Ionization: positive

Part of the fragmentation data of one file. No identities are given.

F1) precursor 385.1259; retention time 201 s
# Major [above 20% of base peak]
385.126

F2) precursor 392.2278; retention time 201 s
# Major [above 20% of base peak]
392.228

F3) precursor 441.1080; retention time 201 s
# Major [above 20% of base peak]
441.108

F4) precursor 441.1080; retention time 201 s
# Major [above 20% of base peak]
400.082, 298.050, 274.050, 259.996, 256.040, 214.031, 185.961, 169.966, 137.864, 80.937, 55.935

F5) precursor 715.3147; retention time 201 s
# Major [above 20% of base peak]
715.315

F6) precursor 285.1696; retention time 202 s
# Major [above 20% of base peak]
285.170

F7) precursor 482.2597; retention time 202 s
# Major [above 20% of base peak]
482.260

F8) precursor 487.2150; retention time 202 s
# Major [above 20% of base peak]
487.215

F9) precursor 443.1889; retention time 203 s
# Minor [below 20%]
439.194, 435.200
# Major [above 20% of base peak]
443.189

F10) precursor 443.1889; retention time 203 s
# Minor [below 20%]
289.354, 276.995, 225.968, 174.055
# Major [above 20% of base peak]
443.189

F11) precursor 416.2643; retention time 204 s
# Major [above 20% of base peak]
416.264

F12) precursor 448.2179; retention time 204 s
# Major [above 20% of base peak]
448.218

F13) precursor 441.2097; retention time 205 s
# Minor [below 20%]
437.215
# Major [above 20% of base peak]
441.210

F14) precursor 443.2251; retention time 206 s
# Major [above 20% of base peak]
443.225

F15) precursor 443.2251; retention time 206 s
# Minor [below 20%]
252.927, 242.439, 96.837, 93.753, 74.148, 72.170, 54.025
# Major [above 20% of base peak]
443.226

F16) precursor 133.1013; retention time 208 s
# Major [above 20% of base peak]
133.101

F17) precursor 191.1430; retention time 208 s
# Major [above 20% of base peak]
191.143

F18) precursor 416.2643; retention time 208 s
# Major [above 20% of base peak]
416.264

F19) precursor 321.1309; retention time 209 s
# Major [above 20% of base peak]
321.131

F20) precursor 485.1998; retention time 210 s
# Major [above 20% of base peak]
485.200

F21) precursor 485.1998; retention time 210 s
# Minor [below 20%]
323.147, 53.911
# Major [above 20% of base peak]
485.199

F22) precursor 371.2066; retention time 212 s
# Major [above 20% of base peak]
371.207

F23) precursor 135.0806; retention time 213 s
# Major [above 20% of base peak]
135.081

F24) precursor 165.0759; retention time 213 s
# Major [above 20% of base peak]
165.076

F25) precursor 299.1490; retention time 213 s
# Major [above 20% of base peak]
299.149

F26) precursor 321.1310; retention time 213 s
# Major [above 20% of base peak]
321.131

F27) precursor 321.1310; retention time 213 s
# Minor [below 20%]
321.210
# Major [above 20% of base peak]
321.131

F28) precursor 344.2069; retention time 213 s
# Major [above 20% of base peak]
344.207

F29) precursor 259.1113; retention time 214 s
# Major [above 20% of base peak]
259.111

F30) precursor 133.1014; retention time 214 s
# Major [above 20% of base peak]
133.101

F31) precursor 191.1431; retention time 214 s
# Major [above 20% of base peak]
191.143

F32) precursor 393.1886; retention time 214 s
# Major [above 20% of base peak]
393.189

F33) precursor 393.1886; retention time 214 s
# Minor [below 20%]
99.988
# Major [above 20% of base peak]
393.189

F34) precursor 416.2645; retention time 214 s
# Major [above 20% of base peak]
416.264

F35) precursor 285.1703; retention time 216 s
# Major [above 20% of base peak]
285.170

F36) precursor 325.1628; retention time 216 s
# Major [above 20% of base peak]
325.163

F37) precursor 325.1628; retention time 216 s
# Minor [below 20%]
132.082, 96.838, 96.833, 73.025
# Major [above 20% of base peak]
325.162

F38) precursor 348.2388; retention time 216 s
# Major [above 20% of base peak]
348.239

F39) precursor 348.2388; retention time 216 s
# Major [above 20% of base peak]
266.941, 199.563, 104.108, 96.834, 87.619, 74.138, 60.498, 56.190

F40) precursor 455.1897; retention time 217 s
# Major [above 20% of base peak]
455.190
